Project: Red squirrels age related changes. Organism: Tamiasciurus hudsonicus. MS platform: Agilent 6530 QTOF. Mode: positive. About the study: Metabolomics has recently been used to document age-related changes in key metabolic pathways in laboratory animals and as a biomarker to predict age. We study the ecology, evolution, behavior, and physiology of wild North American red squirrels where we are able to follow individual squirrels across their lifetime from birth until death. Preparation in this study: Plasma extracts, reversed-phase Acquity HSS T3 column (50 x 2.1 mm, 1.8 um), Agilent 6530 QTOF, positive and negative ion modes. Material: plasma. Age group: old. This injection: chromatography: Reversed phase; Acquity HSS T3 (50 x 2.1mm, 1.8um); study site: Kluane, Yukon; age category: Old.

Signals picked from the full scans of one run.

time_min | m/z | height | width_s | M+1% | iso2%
24.07 | 752.042 | 5.1e3 | 6 | 45 | 16
24.07 | 806.537 | 2.8e3 | 3 | - | -
24.07 | 749.036 | 6.0e3 | 6 | 102 | -
24.07 | 793.548 | 5.9e3 | 7 | - | -
24.07 | 741.535 | 3.1e3 | 5 | 73 | -
24.08 | 776.579 | 1.2e4 | 6 | 55 | -
24.08 | 401.764 | 1.1e4 | 6 | 26 | -
24.08 | 381.250 | 8.0e3 | 6 | 48 | -
24.08 | 399.763 | 5.8e3 | 5 | 44 | -
24.08 | 379.252 | 5.0e3 | 6 | - | -
24.08 | 759.552 | 4.8e3 | 6 | - | -
24.08 | 731.034 | 4.3e3 | 5 | - | -
24.08 | 759.028 | 3.6e3 | 5 | 35 | 89
24.09 | 380.251 | 1.7e4 | 6 | 44 | -
24.09 | 731.533 | 1.5e4 | 4 | 82 | -
24.09 | 728.029 | 4.4e3 | 5 | 57 | 51
24.09 | 397.263 | 4.3e3 | 6 | - | -
24.09 | 184.073 | 3.6e3 | 4 | - | -
24.11 | 728.555 | 7.9e3 | 5 | 24 | -
24.11 | 402.264 | 5.2e3 | 6 | 51 | -
24.12 | 401.266 | 1.2e4 | 5 | - | -
24.12 | 758.024 | 4.5e3 | 6 | - | -
24.12 | 786.042 | 3.3e3 | 4 | 128 | -
24.12 | 392.763 | 3.1e3 | 5 | 51 | -
24.12 | 844.507 | 3.0e3 | 6 | 76 | -
24.13 | 803.548 | 8.8e3 | 5 | - | -
24.13 | 434.762 | 4.3e3 | 4 | 58 | -
24.13 | 824.578 | 3.5e3 | 3 | - | -
24.14 | 877.724 | 5.5e3 | 4 | 57 | -
24.14 | 777.046 | 3.5e3 | 3 | 64 | -
24.15 | 774.042 | 7.5e3 | 3 | 102 | -
24.15 | 403.755 | 5.2e3 | 3 | 50 | -
24.16 | 728.528 | 7.6e3 | 2 | - | -
24.16 | 834.531 | 4.6e3 | 3 | 98 | -
24.16 | 794.546 | 3.6e3 | 10 | - | -
24.16 | 908.495 | 3.3e3 | 3 | 69 | 62
24.16 | 886.512 | 3.2e3 | 3 | 58 | -
24.16 | 896.541 | 2.9e3 | 3 | - | -
24.17 | 825.543 | 9.5e3 | 2 | 97 | -
24.17 | 707.546 | 8.2e3 | 3 | 22 | -
